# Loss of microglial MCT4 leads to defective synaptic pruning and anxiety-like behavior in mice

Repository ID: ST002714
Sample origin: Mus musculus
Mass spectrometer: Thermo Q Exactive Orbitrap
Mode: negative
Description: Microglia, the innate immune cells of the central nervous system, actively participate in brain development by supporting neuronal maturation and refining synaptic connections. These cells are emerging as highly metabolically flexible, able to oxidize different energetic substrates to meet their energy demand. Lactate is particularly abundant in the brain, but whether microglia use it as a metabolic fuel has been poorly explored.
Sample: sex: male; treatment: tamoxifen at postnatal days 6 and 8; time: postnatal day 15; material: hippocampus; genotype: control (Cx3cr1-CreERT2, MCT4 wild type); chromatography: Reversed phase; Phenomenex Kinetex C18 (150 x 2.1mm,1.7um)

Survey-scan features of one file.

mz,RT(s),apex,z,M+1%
241.108,112,8.1e3,-,-
387.882,112,6.4e3,-,-
210.930,112,6.1e3,-,-
323.168,112,5.3e4,1,22
283.191,112,2.9e4,-,-
144.922,112,2.8e4,-,-
436.283,112,1.9e4,-,-
441.126,112,1.4e4,-,-
551.253,112,1.1e4,-,-
114.018,112,7.0e3,-,-
243.123,112,6.7e3,-,-
297.119,113,9.0e4,1,13
571.288,113,7.7e4,-,-
183.010,113,6.8e4,-,-
208.104,113,5.1e4,-,-
555.272,113,4.7e4,-,-
125.899,113,4.3e4,-,-
379.155,113,3.5e4,-,-
455.142,113,2.2e4,-,-
163.839,113,1.5e4,-,-
165.836,113,1.3e4,-,-
496.267,113,1.2e4,-,-
190.858,113,1.0e4,-,-
469.157,113,9.9e3,-,-
524.278,113,8.8e3,-,-
192.855,113,8.8e3,-,-
134.864,113,8.7e3,-,-
478.293,113,8.5e3,-,-
305.032,113,8.2e3,-,-
199.097,113,8.0e3,-,-
138.018,113,9.2e4,-,-
359.065,113,8.7e4,1,20
295.085,113,7.8e4,-,-
151.039,113,7.7e4,-,-
137.939,113,3.4e4,-,-
163.095,113,2.2e4,-,-
238.097,113,1.6e4,-,-
346.049,113,1.3e4,-,-
268.192,113,1.3e4,-,-
211.127,113,1.3e4,-,-
570.283,113,1.3e4,-,-
284.103,113,1.1e4,-,-
597.304,114,4.9e4,-,-
337.184,114,3.7e4,-,-
199.133,114,3.5e4,-,-
522.283,114,2.7e4,-,-
343.212,114,1.6e4,-,-
135.944,114,8.9e4,-,-
236.105,114,8.5e4,-,-
707.675,114,7.4e4,3,126
421.226,114,3.8e4,-,-
393.171,114,2.9e4,-,-
291.160,114,2.4e4,-,-
572.295,114,2.1e4,-,-
462.298,114,1.8e4,-,-
332.174,114,1.5e4,-,-
371.083,114,1.4e4,-,-
132.866,114,1.4e4,-,-
127.896,114,1.3e4,-,-
225.113,114,1.2e4,-,-
155.106,114,1.2e4,-,-
747.565,114,1.1e4,-,-
211.133,114,1.1e4,-,-
273.075,114,9.6e3,-,-
189.094,114,8.2e3,-,-
417.267,114,6.2e3,-,-
135.970,115,2.4e4,-,-
105.959,115,2.1e4,-,-
296.085,115,1.0e4,-,-
219.087,115,9.7e3,-,-
183.102,115,8.7e3,-,-
298.122,115,8.7e3,-,-
349.204,115,7.0e3,-,-
213.149,115,2.6e4,-,-
722.350,115,1.9e4,-,-
409.235,115,1.4e4,-,-
722.685,115,1.1e4,-,-
407.187,115,9.6e3,-,-
307.194,116,9.1e4,1,13
337.205,116,8.2e4,-,-
215.165,116,3.1e4,-,-
152.034,116,2.1e4,-,-
333.210,116,1.2e4,-,-
455.267,116,1.1e4,-,-
403.252,116,5.0e3,-,-
381.231,117,5.1e4,-,-
524.298,117,4.7e4,1,29
903.462,117,3.6e4,2,90
329.288,117,3.1e4,-,-
417.210,117,2.2e4,-,-
353.216,117,2.1e4,1,21
844.606,117,9.9e3,1,52
830.591,117,8.9e3,1,47
816.576,117,7.3e3,-,-
429.180,117,7.7e4,1,20
357.122,117,7.2e4,1,15
282.207,117,6.2e4,1,18
321.210,117,5.4e4,-,-
371.138,117,4.2e4,1,18
221.103,117,4.1e4,-,-
834.530,117,3.4e4,1,52
311.117,117,3.0e4,-,-
882.528,117,2.7e4,-,-
818.591,117,1.8e4,1,46
804.575,117,1.7e4,1,45
391.288,117,1.4e4,-,-
776.544,117,1.4e4,-,-
761.581,117,1.3e4,-,-
412.170,117,1.2e4,-,-
832.513,117,1.1e4,1,53
297.082,117,9.7e3,-,-
445.138,117,8.7e3,-,-
381.195,117,8.4e3,-,-
253.217,117,8.2e3,-,-
279.091,117,7.8e3,-,-
229.180,117,7.5e3,-,-
437.267,117,7.4e3,-,-
285.207,117,7.4e3,-,-
375.166,117,7.2e3,-,-
355.107,117,6.8e3,-,-
355.089,117,6.6e3,-,-
343.106,117,6.5e3,-,-
760.514,117,6.4e3,-,-
802.560,117,6.4e3,-,-
738.507,117,6.1e3,-,-
788.545,117,6.0e3,-,-
279.233,117,5.3e3,-,-
129.018,117,5.2e3,-,-
427.200,117,5.2e3,-,-
664.346,117,5.1e3,-,-
750.533,117,5.0e3,-,-
359.262,117,4.8e3,-,-
804.612,117,4.1e3,-,-
443.195,118,3.1e4,-,-
446.170,118,3.1e4,1,26
608.320,118,1.5e4,-,-
101.943,118,1.0e4,-,-
786.530,118,6.1e3,-,-
167.107,118,6.1e3,-,-
774.541,118,6.0e3,-,-
776.581,118,5.2e3,-,-
778.555,118,4.7e3,-,-
267.109,118,1.5e4,-,-
814.538,118,1.2e4,1,59
854.497,118,1.1e4,-,-
634.336,118,1.0e4,-,-
880.509,118,8.7e3,-,-
790.562,118,7.5e3,-,-
500.278,118,7.4e3,-,-
257.139,118,4.2e3,-,-
748.567,118,3.8e3,-,-
251.165,119,1.5e4,-,-
281.124,119,1.3e4,-,-
299.186,119,9.7e3,-,-
489.146,119,7.8e3,-,-
931.492,119,5.6e3,-,-
554.346,119,4.2e4,1,28
540.330,119,3.2e4,1,30
405.267,120,3.5e4,-,-
209.117,120,8.0e3,-,-
401.301,120,6.0e3,-,-
879.501,120,1.5e4,-,-
153.091,120,8.9e3,-,-
480.309,120,6.5e3,-,-
161.912,120,6.1e3,-,-
241.180,120,5.0e3,-,-
305.213,120,4.2e3,-,-
133.990,120,4.0e3,-,-
223.028,121,9.8e4,-,-
240.058,121,3.3e4,-,-
503.162,121,9.0e3,1,35
285.065,121,7.1e3,-,-
419.283,121,7.0e3,-,-
384.176,121,6.3e3,-,-
239.128,121,3.6e4,-,-
722.513,122,4.0e4,1,43
878.497,122,2.4e4,-,-
243.196,122,7.5e3,-,-
407.282,122,4.6e3,-,-
368.218,122,3.9e3,-,-
411.169,122,3.9e4,-,-
383.174,122,2.6e4,-,-
444.197,122,8.0e3,-,-
435.278,122,6.4e3,-,-
773.531,122,6.3e3,-,-
311.223,122,6.2e3,-,-
552.273,122,5.5e3,-,-
347.094,122,4.2e3,-,-
580.361,123,9.4e3,-,-
169.122,123,7.8e3,-,-
359.199,123,6.8e3,-,-
566.346,123,4.9e3,-,-
279.196,123,2.3e4,-,-
839.542,123,5.9e3,-,-
885.547,123,4.4e3,-,-
906.522,124,1.2e4,-,-
868.521,124,9.7e3,-,-
191.107,124,9.1e3,-,-
724.519,124,4.6e3,-,-
473.217,124,4.8e4,-,-
